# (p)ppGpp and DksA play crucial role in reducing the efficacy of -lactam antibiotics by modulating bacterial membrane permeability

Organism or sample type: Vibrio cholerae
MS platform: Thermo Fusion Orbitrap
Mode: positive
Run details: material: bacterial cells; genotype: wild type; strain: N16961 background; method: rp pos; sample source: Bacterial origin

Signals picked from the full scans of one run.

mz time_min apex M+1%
522.597 10.30 5.9e4 -
270.279 10.33 4.3e5 18
292.261 10.33 7.3e4 -
228.196 10.33 7.2e4 -
271.169 10.36 2.8e5 -
680.486 10.36 2.2e5 39
255.232 10.36 1.0e5 -
256.300 10.36 7.6e4 -
426.262 10.39 9.6e5 21
427.378 10.39 8.7e4 26
449.360 10.39 6.9e4 29
484.385 10.39 5.4e4 -
221.190 10.42 1.8e5 -
595.505 10.42 1.5e5 37
347.256 10.42 1.2e5 -
528.411 10.42 5.5e4 -
649.551 10.45 8.0e5 45
315.157 10.45 3.3e5 21
354.409 10.45 3.0e5 -
472.363 10.45 2.0e5 -
355.153 10.45 1.1e5 -
312.326 10.45 7.8e4 -
293.175 10.48 2.6e5 20
466.535 10.48 1.2e5 31
328.321 10.48 1.0e5 -
384.347 10.51 3.1e6 25
406.329 10.51 1.2e6 25
205.159 10.51 1.2e6 15
338.342 10.51 1.1e6 22
123.081 10.51 2.5e5 -
496.242 10.51 1.4e5 -
545.416 10.51 8.2e4 26
447.347 10.51 7.9e4 33
789.669 10.51 6.6e4 -
312.362 10.51 5.7e4 -
452.277 10.54 7.9e6 23
270.316 10.54 1.0e6 -
474.259 10.54 9.3e5 22
786.436 10.54 1.2e5 35
321.240 10.54 9.2e4 -
